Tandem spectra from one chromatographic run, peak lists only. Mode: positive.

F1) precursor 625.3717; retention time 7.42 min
475.9927 | 0.032;
477.9880 | 0.052;
540.0076 | 0.122;
558.0144 | 0.039;
622.0293 | 1.000;
623.0323 | 0.243;
625.3737 | 0.039

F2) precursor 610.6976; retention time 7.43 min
80.9481 | 0.057;
133.0854 | 0.045;
144.0789 | 0.054;
200.9527 | 0.323;
307.2604 | 0.083;
336.9293 | 0.059;
567.0049 | 0.075;
607.3870 | 0.095;
607.8821 | 0.096;
610.6958 | 1.000

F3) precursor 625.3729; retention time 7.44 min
393.9699 | 0.032;
475.9921 | 0.030;
477.9906 | 0.053;
540.0058 | 0.120;
558.0167 | 0.039;
622.0284 | 1.000;
623.0316 | 0.246;
625.3715 | 0.094

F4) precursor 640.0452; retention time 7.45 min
109.1014 | 0.042;
144.0774 | 0.031;
158.9632 | 0.032;
227.2048 | 0.035;
308.2588 | 0.027;
393.2108 | 0.030;
596.0154 | 0.134;
596.3496 | 0.129;
596.6873 | 0.094;
640.0463 | 1.000

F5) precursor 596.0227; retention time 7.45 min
95.0850 | 0.064;
133.0837 | 0.053;
190.9248 | 0.036;
200.9509 | 0.110;
307.2629 | 0.128;
493.2596 | 0.028;
552.3238 | 0.034;
558.8380 | 0.057;
559.3425 | 0.049;
581.3265 | 0.033;
593.3566 | 0.039;
596.0172 | 1.000

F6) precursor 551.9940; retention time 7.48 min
123.1195 | 0.044;
133.0867 | 0.102;
158.9652 | 0.058;
166.0911 | 0.048;
307.2641 | 0.110;
515.3248 | 0.044;
548.8218 | 0.109;
549.3238 | 0.051;
551.9933 | 1.000

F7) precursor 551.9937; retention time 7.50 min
128.9532 | 0.070;
135.1162 | 0.048;
158.9629 | 0.056;
218.9173 | 0.054;
227.2022 | 0.048;
307.2591 | 0.049;
437.2395 | 0.042;
515.3148 | 0.044;
519.3273 | 0.050;
519.8360 | 0.084;
549.3245 | 0.041;
551.9919 | 1.000

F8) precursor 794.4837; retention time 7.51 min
95.0836 | 0.008;
109.1014 | 0.009;
128.9535 | 0.010;
133.0849 | 0.022;
134.0905 | 0.010;
158.9621 | 0.017;
177.1121 | 0.013;
200.9535 | 0.017;
221.1351 | 0.007;
271.2422 | 0.007;
289.2486 | 0.007;
307.2639 | 0.070;
308.2674 | 0.032;
309.2759 | 0.013;
336.9244 | 0.008;
349.1817 | 0.008;
538.2864 | 0.007;
684.4045 | 0.009;
728.4355 | 0.054;
728.9436 | 0.048;
750.4549 | 0.007;
791.4858 | 0.008;
794.4813 | 1.000

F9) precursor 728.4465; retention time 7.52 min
89.0604 | 0.007;
95.0862 | 0.005;
133.0857 | 0.026;
177.1152 | 0.011;
200.9497 | 0.006;
245.2277 | 0.005;
307.2648 | 0.073;
308.2598 | 0.010;
309.2805 | 0.014;
481.2705 | 0.008;
569.3182 | 0.011;
662.4053 | 0.006;
662.9052 | 0.009;
724.7667 | 0.005;
728.4465 | 1.000

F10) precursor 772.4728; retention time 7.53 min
89.0607 | 0.011;
133.0881 | 0.022;
177.1137 | 0.011;
200.9509 | 0.022;
226.9529 | 0.042;
255.2335 | 0.118;
256.2379 | 0.018;
307.2642 | 0.069;
308.2676 | 0.022;
507.2860 | 0.013;
706.4361 | 0.058;
706.9357 | 0.047;
707.4282 | 0.025;
769.1437 | 0.010;
769.4593 | 0.011;
772.4726 | 1.000

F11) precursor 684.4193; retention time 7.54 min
87.0450 | 0.011;
89.0612 | 0.020;
133.0869 | 0.028;
158.9661 | 0.016;
177.1118 | 0.010;
200.9510 | 0.013;
216.9251 | 0.019;
226.9514 | 0.008;
307.2671 | 0.056;
308.2674 | 0.027;
437.2375 | 0.008;
481.2717 | 0.008;
640.0615 | 0.008;
640.3748 | 0.008;
684.4192 | 1.000

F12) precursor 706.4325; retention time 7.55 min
89.0611 | 0.023;
90.9762 | 0.010;
133.0830 | 0.009;
158.9664 | 0.019;
174.9553 | 0.008;
177.1138 | 0.019;
200.9526 | 0.018;
226.9523 | 0.025;
307.2625 | 0.087;
308.2667 | 0.015;
351.2913 | 0.008;
507.2739 | 0.022;
566.3124 | 0.008;
640.3912 | 0.015;
645.0129 | 0.009;
703.4490 | 0.008;
703.9011 | 0.010;
706.4322 | 1.000

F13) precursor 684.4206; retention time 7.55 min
89.0602 | 0.011;
133.0881 | 0.019;
137.1317 | 0.009;
158.9660 | 0.015;
216.9272 | 0.014;
255.2341 | 0.018;
307.2624 | 0.060;
308.2709 | 0.026;
507.2821 | 0.032;
508.2746 | 0.012;
525.2927 | 0.012;
661.7385 | 0.011;
680.7502 | 0.011;
684.4193 | 1.000

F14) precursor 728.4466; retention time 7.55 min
89.0598 | 0.028;
133.0874 | 0.063;
177.1125 | 0.034;
216.9256 | 0.015;
255.2338 | 0.321;
256.2372 | 0.055;
264.9294 | 0.017;
307.2638 | 0.069;
308.2686 | 0.018;
507.2807 | 0.035;
508.2733 | 0.014;
662.4009 | 0.047;
662.9084 | 0.032;
704.7605 | 0.016;
728.4459 | 1.000

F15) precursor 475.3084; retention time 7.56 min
158.9613 | 0.059;
200.9545 | 0.076;
475.3078 | 1.000

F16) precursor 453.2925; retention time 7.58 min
103.0743 | 0.113;
289.1573 | 0.045;
453.2924 | 1.000

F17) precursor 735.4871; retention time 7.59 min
89.0577 | 0.034;
128.9521 | 0.035;
133.0850 | 0.060;
200.9519 | 0.092;
216.9280 | 0.074;
226.9516 | 0.044;
305.2473 | 0.206;
306.2596 | 0.030;
307.2631 | 0.032;
394.8860 | 0.050;
706.4293 | 0.074;
732.5013 | 0.037;
735.4851 | 1.000

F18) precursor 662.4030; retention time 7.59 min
133.0841 | 0.044;
208.8890 | 0.041;
226.9502 | 0.042;
262.9248 | 0.046;
264.9284 | 0.038;
283.2650 | 0.046;
622.0296 | 0.046;
660.4107 | 0.044;
662.4022 | 1.000

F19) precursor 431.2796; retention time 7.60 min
90.9778 | 0.140;
158.9641 | 0.271;
311.2971 | 0.129;
431.2798 | 1.000

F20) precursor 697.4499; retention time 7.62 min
158.9650 | 0.037;
226.9492 | 0.115;
307.2676 | 0.040;
662.4100 | 0.053;
694.4348 | 0.037;
697.4480 | 1.000

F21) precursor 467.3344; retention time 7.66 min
128.9541 | 0.024;
207.0290 | 0.025;
223.0675 | 0.036;
225.0591 | 0.029;
226.0439 | 0.030;
255.2315 | 0.037;
268.0016 | 0.025;
281.0495 | 0.025;
299.0631 | 0.051;
300.0626 | 0.044;
301.0547 | 0.031;
465.2277 | 0.032;
467.3352 | 1.000

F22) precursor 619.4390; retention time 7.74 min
168.0004 | 0.006;
186.9653 | 0.007;
269.9372 | 0.006;
289.9416 | 0.010;
290.9272 | 0.007;
291.9382 | 0.006;
329.9569 | 0.006;
331.9531 | 0.013;
333.9493 | 0.006;
351.9578 | 0.016;
353.9531 | 0.007;
373.9642 | 0.008;
393.9728 | 0.025;
413.9757 | 0.015;
415.9725 | 0.020;
416.9617 | 0.006;
455.9878 | 0.034;
457.9824 | 0.007;
475.9949 | 0.031;
477.9909 | 0.054;
540.0064 | 0.131;
541.0092 | 0.011;
558.0162 | 0.041;
597.0235 | 0.007;
619.4393 | 1.000

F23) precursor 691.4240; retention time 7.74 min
90.9771 | 0.018;
95.0864 | 0.013;
133.0853 | 0.013;
144.0772 | 0.009;
200.9551 | 0.009;
216.9232 | 0.014;
226.9507 | 0.028;
283.2664 | 0.021;
294.9429 | 0.008;
305.2517 | 0.010;
307.2667 | 0.048;
308.2670 | 0.012;
620.4435 | 0.014;
626.7162 | 0.008;
691.4243 | 1.000

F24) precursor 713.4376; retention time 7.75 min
158.9677 | 0.039;
177.1108 | 0.079;
200.9504 | 0.103;
226.9510 | 0.038;
281.2470 | 0.073;
283.2654 | 0.066;
304.9132 | 0.054;
647.3994 | 0.053;
710.4373 | 0.045;
711.4261 | 0.037;
713.4355 | 1.000

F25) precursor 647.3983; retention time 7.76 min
89.0612 | 0.008;
133.0858 | 0.012;
200.9534 | 0.005;
307.2615 | 0.034;
308.2676 | 0.013;
647.3978 | 1.000

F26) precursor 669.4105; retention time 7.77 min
158.9641 | 0.012;
200.9521 | 0.060;
216.9175 | 0.010;
307.2644 | 0.041;
326.8944 | 0.012;
622.0292 | 0.023;
669.4097 | 1.000

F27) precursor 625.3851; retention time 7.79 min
393.9709 | 0.040;
475.9922 | 0.035;
477.9909 | 0.063;
540.0068 | 0.136;
558.0155 | 0.048;
622.0286 | 1.000;
623.0317 | 0.267;
625.3834 | 0.618

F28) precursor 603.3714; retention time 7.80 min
133.0870 | 0.005;
307.2642 | 0.027;
308.2656 | 0.009;
603.3715 | 1.000

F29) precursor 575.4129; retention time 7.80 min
67.0550 | 0.031;
109.1011 | 0.063;
123.1152 | 0.027;
128.9529 | 0.035;
133.0867 | 0.036;
137.1309 | 0.029;
226.9499 | 0.032;
307.2629 | 0.161;
309.2737 | 0.037;
481.2569 | 0.037;
552.6478 | 0.026;
575.4139 | 1.000

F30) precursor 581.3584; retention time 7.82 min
89.0609 | 0.006;
95.0845 | 0.006;
307.2628 | 0.032;
308.2662 | 0.008;
581.3578 | 1.000

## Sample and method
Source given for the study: Marine Sediment
Mass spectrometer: impact
Study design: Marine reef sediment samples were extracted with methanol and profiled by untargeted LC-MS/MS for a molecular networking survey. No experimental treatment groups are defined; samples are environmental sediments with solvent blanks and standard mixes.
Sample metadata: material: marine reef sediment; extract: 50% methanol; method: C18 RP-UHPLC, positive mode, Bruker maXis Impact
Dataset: SEED Sediment Samples Dec 2018
MassIVE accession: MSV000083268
